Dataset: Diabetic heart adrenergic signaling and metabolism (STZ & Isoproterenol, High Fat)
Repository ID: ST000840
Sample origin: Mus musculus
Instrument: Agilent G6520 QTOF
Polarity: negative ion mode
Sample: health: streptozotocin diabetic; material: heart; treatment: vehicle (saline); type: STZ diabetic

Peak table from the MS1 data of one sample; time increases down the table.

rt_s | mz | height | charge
117 | 279.113 | 1.0e3 | -
117 | 278.115 | 9.7e2 | -
117 | 529.257 | 9.2e2 | -
117 | 146.072 | 9.1e2 | -
117 | 118.896 | 8.5e2 | -
118 | 157.113 | 2.2e3 | -
118 | 474.276 | 2.1e3 | -
118 | 672.523 | 1.8e3 | -
118 | 152.987 | 1.5e3 | -
118 | 542.312 | 1.2e3 | -
118 | 499.318 | 1.1e3 | -
118 | 693.945 | 1.1e3 | -
118 | 460.239 | 1.1e3 | -
118 | 453.281 | 1.1e3 | -
118 | 394.246 | 9.6e2 | -
118 | 420.242 | 8.4e2 | -
118 | 423.128 | 8.3e2 | -
119 | 539.328 | 3.3e3 | -
119 | 108.989 | 3.1e3 | -
119 | 239.152 | 1.9e3 | -
119 | 794.540 | 1.7e3 | -
119 | 112.043 | 1.5e3 | -
119 | 453.274 | 1.2e3 | -
119 | 324.273 | 1.2e3 | -
119 | 322.260 | 1.2e3 | -
119 | 662.264 | 1.2e3 | -
119 | 616.537 | 1.1e3 | -
119 | 265.238 | 8.6e2 | -
119 | 545.264 | 8.4e2 | -
120 | 605.291 | 3.4e3 | 1
120 | 341.199 | 2.6e3 | -
120 | 242.164 | 2.4e3 | -
120 | 418.258 | 2.2e3 | -
120 | 459.304 | 2.0e3 | -
120 | 343.211 | 1.9e3 | -
120 | 269.222 | 1.9e3 | -
120 | 339.215 | 1.5e3 | -
120 | 308.269 | 1.3e3 | -
120 | 518.296 | 1.1e3 | -
120 | 357.914 | 1.1e3 | -
120 | 271.212 | 1.0e3 | -
120 | 357.260 | 9.9e2 | -
120 | 458.223 | 9.6e2 | -
120 | 511.301 | 9.2e2 | -
121 | 416.270 | 4.6e3 | -
121 | 134.039 | 3.1e3 | -
121 | 657.530 | 2.1e3 | -
121 | 326.290 | 2.1e3 | -
121 | 251.187 | 1.9e3 | -
121 | 287.217 | 1.9e3 | -
121 | 239.223 | 1.8e3 | -
121 | 298.254 | 1.6e3 | -
121 | 793.280 | 1.3e3 | -
121 | 243.174 | 9.5e2 | -
121 | 443.117 | 9.1e2 | -
121 | 430.284 | 8.5e2 | -
122 | 296.222 | 2.1e3 | -
122 | 644.569 | 2.1e3 | 1
122 | 315.079 | 1.7e3 | -
122 | 345.257 | 1.6e3 | -
122 | 267.251 | 1.6e3 | -
122 | 632.570 | 1.5e3 | -
122 | 652.534 | 1.4e3 | -
122 | 567.304 | 1.2e3 | -
122 | 384.239 | 1.0e3 | -
122 | 728.972 | 8.8e2 | -
123 | 311.274 | 3.2e3 | -
123 | 289.127 | 2.1e3 | -
123 | 345.264 | 1.7e3 | -
123 | 299.026 | 1.3e3 | -
123 | 803.544 | 1.0e3 | -
123 | 645.561 | 9.7e2 | -
123 | 479.287 | 9.2e2 | -
123 | 549.286 | 8.2e2 | -
124 | 287.147 | 4.0e3 | -
124 | 406.141 | 3.4e3 | 1
124 | 462.336 | 3.1e3 | -
124 | 213.116 | 3.0e3 | -
124 | 144.037 | 2.2e3 | -
124 | 870.579 | 1.3e3 | 1
124 | 405.276 | 1.3e3 | -
124 | 313.239 | 1.2e3 | -
125 | 307.247 | 3.7e3 | -
125 | 473.201 | 2.6e3 | -
125 | 648.599 | 2.4e3 | 1
125 | 123.004 | 2.4e3 | -
125 | 265.099 | 2.2e3 | -
125 | 207.060 | 2.1e3 | -
125 | 505.291 | 9.6e2 | -
125 | 223.155 | 9.4e2 | -
126 | 599.209 | 3.4e3 | 1
126 | 168.056 | 3.2e3 | -
126 | 93.028 | 2.3e3 | -
126 | 473.366 | 1.8e3 | -
126 | 694.602 | 1.6e3 | -
127 | 646.587 | 4.1e3 | 1
127 | 285.084 | 3.2e3 | -
127 | 620.570 | 2.9e3 | 1
127 | 634.588 | 2.6e3 | 1
127 | 359.102 | 2.0e3 | -
127 | 479.158 | 1.6e3 | -
127 | 578.525 | 9.2e2 | -
127 | 474.363 | 9.2e2 | -
128 | 371.049 | 3.6e3 | 1
128 | 725.509 | 3.5e3 | 1
128 | 551.317 | 3.3e3 | -
128 | 445.347 | 3.2e3 | 1
128 | 149.000 | 3.1e3 | -
128 | 91.016 | 2.5e3 | -
128 | 263.103 | 2.4e3 | -
128 | 537.353 | 2.3e3 | -
128 | 625.482 | 1.8e3 | -
128 | 699.496 | 1.6e3 | 1
128 | 611.341 | 1.5e3 | -
128 | 211.117 | 9.8e2 | -
129 | 751.520 | 2.0e3 | 1
129 | 778.533 | 1.6e3 | -
129 | 592.337 | 1.4e3 | 2
130 | 847.574 | 4.3e3 | -
130 | 819.592 | 3.5e3 | -
130 | 850.469 | 3.4e3 | -
130 | 870.545 | 3.3e3 | 1
130 | 820.573 | 3.2e3 | -
130 | 821.589 | 3.2e3 | -
130 | 868.536 | 3.0e3 | -
130 | 802.545 | 2.9e3 | 1
130 | 768.514 | 2.6e3 | -
130 | 816.525 | 2.1e3 | -
130 | 423.123 | 1.4e3 | -
130 | 776.526 | 1.4e3 | -
130 | 798.534 | 9.9e2 | -
130 | 780.533 | 9.7e2 | -
130 | 808.556 | 9.2e2 | -
130 | 900.581 | 8.3e2 | -
131 | 602.484 | 3.6e3 | -
131 | 421.127 | 2.8e3 | -
131 | 365.230 | 2.8e3 | 1
131 | 669.541 | 2.6e3 | -
131 | 281.027 | 2.0e3 | -
131 | 834.554 | 1.9e3 | -
131 | 744.536 | 1.4e3 | -
131 | 756.511 | 1.3e3 | -
131 | 746.504 | 1.3e3 | 1
131 | 836.574 | 1.1e3 | -
131 | 772.543 | 1.1e3 | -
131 | 835.579 | 1.1e3 | -
131 | 509.339 | 1.1e3 | -
131 | 858.574 | 1.0e3 | 1
131 | 599.300 | 8.7e2 | -
132 | 668.549 | 4.3e3 | -
132 | 513.314 | 3.5e3 | 1
132 | 603.455 | 3.4e3 | -
132 | 302.051 | 3.4e3 | 1
132 | 587.299 | 3.1e3 | 1
132 | 395.256 | 2.0e3 | -
132 | 1017.185 | 1.4e3 | -
132 | 1095.200 | 1.2e3 | -
132 | 937.972 | 1.0e3 | -
132 | 1015.184 | 9.5e2 | -
132 | 299.033 | 8.6e2 | -
132 | 449.155 | 8.5e2 | -
132 | 781.524 | 8.4e2 | -
133 | 419.274 | 1.6e3 | -
133 | 421.280 | 1.4e3 | -
133 | 1016.187 | 1.2e3 | -
133 | 1019.184 | 1.0e3 | -
133 | 761.542 | 8.9e2 | -
133 | 716.538 | 8.3e2 | -
133 | 1167.216 | 8.2e2 | 1
134 | 818.594 | 3.4e3 | -
134 | 702.577 | 2.1e3 | -
134 | 547.272 | 9.1e2 | -
134 | 422.129 | 9.0e2 | -
135 | 279.028 | 4.1e3 | -
135 | 708.511 | 2.1e3 | -
135 | 733.516 | 2.0e3 | -
135 | 691.488 | 1.2e3 | -
135 | 752.537 | 1.1e3 | -
135 | 938.958 | 1.1e3 | -
135 | 263.030 | 9.9e2 | -
135 | 1164.217 | 9.5e2 | -
135 | 832.597 | 9.1e2 | 1
136 | 602.501 | 3.6e3 | -
136 | 1121.657 | 3.5e3 | 1
136 | 827.549 | 1.2e3 | 1
136 | 1165.221 | 1.2e3 | 1
136 | 696.562 | 1.0e3 | -
137 | 841.936 | 3.7e3 | -
137 | 661.463 | 1.9e3 | -
137 | 737.313 | 1.0e3 | -
137 | 299.028 | 8.6e2 | -
137 | 746.514 | 8.2e2 | -
138 | 661.472 | 2.0e3 | -
138 | 868.528 | 1.3e3 | -
138 | 445.117 | 1.2e3 | -
138 | 636.185 | 1.2e3 | -
138 | 691.948 | 1.2e3 | -
138 | 735.532 | 1.1e3 | -
138 | 745.893 | 9.4e2 | -
138 | 761.551 | 9.1e2 | -
138 | 711.539 | 2.8e3 | -
138 | 123.999 | 2.5e3 | -
138 | 712.551 | 1.4e3 | -
138 | 700.569 | 1.4e3 | -
138 | 615.875 | 1.1e3 | -
138 | 240.049 | 1.1e3 | -
138 | 824.953 | 9.9e2 | -
138 | 689.568 | 9.7e2 | -
138 | 750.525 | 8.9e2 | -
139 | 687.537 | 3.5e3 | -
139 | 136.883 | 2.8e3 | -
139 | 711.913 | 2.1e3 | -
139 | 1112.947 | 2.1e3 | -
139 | 1159.952 | 2.0e3 | 1
139 | 737.542 | 1.4e3 | 1
139 | 759.538 | 1.3e3 | 1
139 | 713.541 | 1.3e3 | -
139 | 717.505 | 1.2e3 | -
139 | 613.877 | 1.2e3 | -
139 | 1018.185 | 1.1e3 | -
139 | 734.526 | 1.1e3 | -
139 | 135.886 | 9.5e2 | -
139 | 993.917 | 9.0e2 | -
140 | 635.184 | 2.7e3 | -
140 | 709.524 | 2.4e3 | -
140 | 991.917 | 2.2e3 | -
140 | 757.515 | 1.6e3 | -
140 | 1121.979 | 1.5e3 | -
140 | 323.061 | 1.5e3 | -
140 | 1009.971 | 1.3e3 | -
140 | 710.536 | 1.1e3 | -
140 | 710.920 | 1.1e3 | -
140 | 662.484 | 1.1e3 | -
140 | 736.518 | 8.6e2 | -
140 | 397.078 | 8.2e2 | -
141 | 93.028 | 4.2e3 | -
141 | 321.060 | 3.7e3 | -
141 | 751.538 | 1.8e3 | -
141 | 515.130 | 1.8e3 | -
141 | 395.078 | 1.7e3 | -
141 | 637.182 | 1.5e3 | -
141 | 421.208 | 1.4e3 | -
141 | 877.915 | 1.1e3 | -
141 | 501.079 | 1.0e3 | -
142 | 367.227 | 3.9e3 | -
142 | 277.046 | 2.7e3 | -
142 | 278.160 | 2.6e3 | -
142 | 519.089 | 1.9e3 | -
142 | 205.025 | 1.9e3 | -
142 | 369.223 | 1.8e3 | -
142 | 465.110 | 1.0e3 | -
143 | 474.281 | 4.3e3 | 1
143 | 331.250 | 3.2e3 | -
143 | 516.285 | 3.0e3 | -
143 | 129.012 | 2.5e3 | -
143 | 309.263 | 2.5e3 | -
143 | 534.281 | 1.7e3 | -
143 | 448.253 | 1.3e3 | -
143 | 146.072 | 1.1e3 | -
143 | 595.348 | 8.5e2 | -
144 | 251.189 | 3.4e3 | -
144 | 1193.638 | 2.9e3 | 1
144 | 271.085 | 2.7e3 | -
144 | 592.334 | 2.7e3 | -
144 | 476.287 | 2.4e3 | -
144 | 1062.546 | 2.4e3 | -
144 | 839.532 | 1.8e3 | -
144 | 331.189 | 1.4e3 | -
144 | 227.188 | 1.4e3 | -
144 | 727.522 | 1.2e3 | -
144 | 621.581 | 1.1e3 | -
144 | 333.197 | 1.1e3 | -
144 | 593.328 | 1.0e3 | -
144 | 536.256 | 1.0e3 | -
144 | 638.546 | 9.3e2 | -
144 | 613.309 | 9.3e2 | -
145 | 1149.665 | 4.5e3 | 1
145 | 542.308 | 3.9e3 | -
145 | 483.230 | 3.7e3 | -
145 | 567.308 | 3.7e3 | -
145 | 202.096 | 3.5e3 | -
145 | 550.294 | 3.2e3 | -
145 | 990.547 | 3.1e3 | 1
145 | 1073.624 | 3.0e3 | -
145 | 1018.577 | 2.9e3 | 1
145 | 562.312 | 2.6e3 | -
145 | 574.294 | 2.5e3 | -
145 | 461.249 | 2.5e3 | -
145 | 551.289 | 2.4e3 | -
145 | 1000.538 | 2.4e3 | 1
145 | 393.227 | 2.1e3 | -
145 | 253.204 | 2.1e3 | -
145 | 952.532 | 2.0e3 | -
145 | 1075.625 | 2.0e3 | 1
145 | 187.075 | 1.9e3 | -
145 | 478.297 | 1.7e3 | -
145 | 862.528 | 1.7e3 | 1
145 | 1014.546 | 1.7e3 | -
145 | 614.290 | 1.5e3 | -
145 | 223.157 | 1.4e3 | -
145 | 678.326 | 1.3e3 | -
145 | 966.549 | 1.1e3 | -
145 | 1024.541 | 1.0e3 | -
145 | 1016.561 | 9.7e2 | -
145 | 512.228 | 9.5e2 | -
145 | 804.559 | 9.0e2 | -
146 | 1004.562 | 4.6e3 | 1
146 | 470.291 | 4.4e3 | -
146 | 1049.615 | 4.2e3 | -
146 | 507.304 | 4.1e3 | -
146 | 271.213 | 3.5e3 | -
146 | 518.301 | 3.5e3 | -
146 | 1101.655 | 3.4e3 | 1
146 | 468.230 | 3.1e3 | -
146 | 928.535 | 3.0e3 | 1
146 | 460.237 | 2.9e3 | -
146 | 299.242 | 2.4e3 | -
146 | 818.575 | 2.4e3 | -
146 | 1051.606 | 2.2e3 | -
146 | 472.305 | 2.2e3 | -
146 | 930.551 | 1.9e3 | -
146 | 124.993 | 1.9e3 | -
146 | 423.230 | 1.8e3 | -
146 | 942.551 | 1.7e3 | 1
146 | 520.310 | 1.6e3 | -
146 | 970.581 | 1.6e3 | 1
146 | 608.350 | 1.6e3 | -
146 | 954.551 | 1.3e3 | -
146 | 334.041 | 1.3e3 | -
146 | 488.258 | 1.2e3 | -
146 | 242.068 | 1.2e3 | -
146 | 664.343 | 1.1e3 | -
146 | 145.006 | 1.1e3 | -
146 | 944.568 | 1.1e3 | -
146 | 821.572 | 9.7e2 | -
146 | 462.262 | 9.4e2 | -
146 | 449.254 | 8.5e2 | -
146 | 640.317 | 8.5e2 | -
147 | 180.008 | 3.6e3 | -
147 | 946.579 | 3.6e3 | 1
147 | 1105.697 | 3.5e3 | 1
147 | 492.290 | 3.1e3 | 1
147 | 332.044 | 3.0e3 | -
147 | 596.357 | 3.0e3 | -
147 | 224.057 | 2.9e3 | -
147 | 570.321 | 2.9e3 | -
147 | 1025.594 | 2.8e3 | 1
147 | 958.579 | 2.3e3 | 1
147 | 241.070 | 2.1e3 | -
147 | 918.554 | 2.1e3 | 1
147 | 419.237 | 1.8e3 | -
147 | 662.293 | 1.7e3 | 1
147 | 446.262 | 1.3e3 | -
147 | 546.291 | 1.2e3 | -
147 | 636.330 | 1.1e3 | -
147 | 916.569 | 9.7e2 | -
147 | 524.323 | 9.7e2 | -
147 | 764.504 | 9.5e2 | -
147 | 896.588 | 8.9e2 | -
148 | 1081.655 | 4.2e3 | 1
148 | 496.262 | 3.9e3 | -
148 | 590.289 | 3.5e3 | 1
148 | 296.068 | 3.1e3 | -
148 | 356.086 | 3.0e3 | 1
148 | 974.608 | 2.4e3 | 1
148 | 442.260 | 2.3e3 | -
148 | 243.183 | 2.2e3 | -
148 | 444.276 | 1.9e3 | -
148 | 451.264 | 1.4e3 | -
148 | 485.244 | 1.3e3 | -
148 | 469.228 | 1.2e3 | -
148 | 610.371 | 1.1e3 | -
148 | 762.499 | 9.5e2 | -
148 | 420.237 | 9.5e2 | -
148 | 503.271 | 9.0e2 | -
149 | 618.316 | 4.0e3 | -
149 | 634.358 | 3.1e3 | 1
149 | 495.207 | 2.8e3 | -
149 | 431.199 | 2.3e3 | -
149 | 572.321 | 1.4e3 | -
149 | 493.191 | 1.4e3 | -
150 | 215.154 | 2.5e3 | -
150 | 467.173 | 1.8e3 | -
151 | 521.217 | 1.4e3 | -
151 | 794.918 | 1.1e3 | -
151 | 416.249 | 1.0e3 | -
151 | 894.915 | 9.0e2 | -
151 | 844.914 | 8.7e2 | -
152 | 213.133 | 3.4e3 | -
152 | 289.045 | 1.1e3 | -
153 | 271.086 | 1.2e3 | -
153 | 391.264 | 1.0e3 | 1
153 | 746.486 | 8.3e2 | -
154 | 187.122 | 3.5e3 | -
154 | 849.471 | 1.7e3 | -
154 | 116.955 | 8.8e2 | -
155 | 168.056 | 1.9e3 | -
155 | 132.992 | 1.1e3 | -
155 | 637.184 | 1.1e3 | -
155 | 636.189 | 8.6e2 | -
